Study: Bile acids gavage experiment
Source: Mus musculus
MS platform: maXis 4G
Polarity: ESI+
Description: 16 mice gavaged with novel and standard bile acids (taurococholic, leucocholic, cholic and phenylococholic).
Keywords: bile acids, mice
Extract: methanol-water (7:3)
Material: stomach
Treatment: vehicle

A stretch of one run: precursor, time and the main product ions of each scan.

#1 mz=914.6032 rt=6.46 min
strong (>30%): 542.3193 543.3220
medium (5-30%): 104.1085 466.3239 483.2481 484.2506 544.3317
weak (<5%): 488.3115

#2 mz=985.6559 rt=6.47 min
strong (>30%): 466.3272 488.3093 518.3190 520.3356 985.6599
medium (5-30%): 104.1071 184.0733 429.2322 459.2434 467.3311 468.3448 489.3088 496.3379 508.3412 519.3220 521.3403 542.3159 983.6470
weak (<5%): 490.3267 494.3269 497.3461 502.3171

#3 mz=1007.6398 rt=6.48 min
strong (>30%): 104.1087 184.0716 496.3387 508.3360 518.3209 542.3167
medium (5-30%): 86.1001 185.0748 459.2349 460.2366 483.2475 488.2956 490.3167 497.3343 498.3344 509.3366 510.3381 512.3607 519.3173 520.3370 543.3232 1003.6615 1004.6917 1007.6288
weak (<5%): 99.0444 378.9892 466.3208 480.3416 516.3126 992.6829 1005.6758

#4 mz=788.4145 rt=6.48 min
strong (>30%): 104.1085 152.0686 184.0727 518.3236 542.3253
medium (5-30%): 122.0585 134.0616 140.0662 145.0582 186.0698 226.0547 276.0662 277.0592 343.1672 351.1429 459.2432 465.3468 466.3135 483.2499 484.2622 488.3167 490.3324 496.3268 509.3292 512.3644 519.3102 520.3146 543.3256 544.3259 554.2955 572.3455 573.3502 578.2991 591.3663 617.2803

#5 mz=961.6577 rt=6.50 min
strong (>30%): 184.0730 466.3275 496.3378 497.3417
medium (5-30%): 185.0755 467.3284 498.3426 518.3174 961.6541
weak (<5%): 104.1087

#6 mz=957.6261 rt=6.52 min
strong (>30%): 184.0727 496.3380
medium (5-30%): 497.3418 498.3424 518.3238
weak (<5%): 506.3520

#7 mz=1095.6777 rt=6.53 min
strong (>30%): 184.0739 496.3371
medium (5-30%): 497.3415 642.3611
weak (<5%): 518.3179

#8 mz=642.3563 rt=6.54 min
strong (>30%): 339.2875 558.3173
medium (5-30%): 122.0597 140.0704 152.0696 170.0797 184.0690 188.0919 189.0951 206.1001 220.0356 283.0169 294.0750 340.2893 540.3046 559.3181 606.3317 624.3488
weak (<5%): 324.0814 341.2926

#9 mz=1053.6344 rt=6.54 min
strong (>30%): 516.3057 564.3257 582.3362 600.3476 601.3523
medium (5-30%): 206.1003 313.2716 314.2786 436.2784 438.2928 454.2895 455.2928 517.3096 518.3226 546.3157 565.3369 583.3401 602.3496
weak (<5%): 152.0741 188.0914 476.2704 496.3417

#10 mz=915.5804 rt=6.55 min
strong (>30%): 313.2722 454.2912 455.2986 462.2944 463.3012 476.2683
medium (5-30%): 173.0134 184.0720 198.0545 247.2391 308.2827 314.2753 433.2311 436.2806 437.2879 444.2903 456.2992 457.2980 466.3235 477.2816 483.2484 498.2691 518.3195 519.3188 542.3177 543.3233 543.3526
weak (<5%): 104.1032 146.9798 467.2979

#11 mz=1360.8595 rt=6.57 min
strong (>30%): 454.2909
medium (5-30%): 455.2951 907.5767 908.5778
weak (<5%): 496.3467

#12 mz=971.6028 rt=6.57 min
strong (>30%): 518.3209
medium (5-30%): 104.1084 184.0735 459.2470 496.3383 519.3235 520.3319
weak (<5%): 497.3408

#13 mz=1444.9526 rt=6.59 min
strong (>30%): 991.6721 992.6750
medium (5-30%): 496.3374 993.6865

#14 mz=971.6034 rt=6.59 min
strong (>30%): 104.1072 496.3359 518.3178
medium (5-30%): 184.0764 459.2448 460.2457 497.3388 519.3190 520.3305
weak (<5%): 184.0619 185.0831 521.3359

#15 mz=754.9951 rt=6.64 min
strong (>30%): 496.3361 518.3188
medium (5-30%): 104.1069 184.0720 459.2437 497.3408 498.3425 519.3234 520.3256

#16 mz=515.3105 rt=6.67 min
strong (>30%): 104.1077 459.2448
medium (5-30%): 146.9817 258.1079 313.2711 460.2516 480.3417

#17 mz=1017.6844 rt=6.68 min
strong (>30%): 184.0726 496.3354 518.3183 519.3220 522.3523 1017.6807
medium (5-30%): 104.1076 459.2446 497.3403 520.3292 523.3560 1013.6493 1014.6504 1015.6534
weak (<5%): 498.3407 524.3563

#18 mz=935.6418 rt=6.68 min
strong (>30%): 496.3373
medium (5-30%): 104.1074 184.0736 497.3408
weak (<5%): 498.3456

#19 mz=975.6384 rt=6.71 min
strong (>30%): 496.4321
medium (5-30%): 104.1278 184.1073 482.4513 497.4342 498.4392
weak (<5%): 483.4553

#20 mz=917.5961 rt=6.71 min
strong (>30%): 339.3517 438.3793 480.3972 482.4489
medium (5-30%): 340.3550 439.3832 462.3822 463.3888 481.4010 483.4526
weak (<5%): 440.3938

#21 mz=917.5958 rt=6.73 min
strong (>30%): 482.5415
medium (5-30%): 339.4163 438.4623 480.4888 481.4929 483.5461
weak (<5%): 462.4707

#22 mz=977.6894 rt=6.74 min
strong (>30%): 482.5417 496.5265
medium (5-30%): 483.5447 497.5282 544.5433
weak (<5%): 484.5507

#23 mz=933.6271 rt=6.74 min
strong (>30%): 496.5267
medium (5-30%): 184.1422 482.5397 497.5306 504.5326
weak (<5%): 498.5352

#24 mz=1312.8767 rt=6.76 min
strong (>30%): 438.4630 875.9207
medium (5-30%): 439.4678 876.9262 877.9258

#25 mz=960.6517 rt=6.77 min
strong (>30%): 480.4348 522.4531
medium (5-30%): 104.1278 481.4380 482.4487 523.4566
weak (<5%): 483.4533

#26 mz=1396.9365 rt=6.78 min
strong (>30%): 522.4526 959.8622 960.8652
medium (5-30%): 480.4348 481.4384 523.4564 961.8762 962.8853

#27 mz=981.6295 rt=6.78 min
strong (>30%): 502.4204
medium (5-30%): 104.1275 443.3348 480.4340 503.4243 504.4332 544.4394
weak (<5%): 545.4435

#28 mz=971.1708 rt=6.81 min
strong (>30%): 480.3401 502.3220 959.6788
medium (5-30%): 104.1079 481.3446 482.3563 503.3296 544.3318 960.6841 961.6890
weak (<5%): 504.3375 522.3540

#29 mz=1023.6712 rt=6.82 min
strong (>30%): 502.3217 503.3247 544.3325 545.3398
medium (5-30%): 104.1080 184.0740 443.2515 480.3427 485.2628 486.2525 504.3357 522.3511 523.3434 1023.6769
weak (<5%): 481.3438 548.3819

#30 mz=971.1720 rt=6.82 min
strong (>30%): 480.3388 481.3412 502.3236
medium (5-30%): 104.1064 482.3476 496.3436 503.3282 504.3297 522.3484 530.3227 544.3311 545.3500 959.6797 960.6783 961.6704
weak (<5%): 962.6960
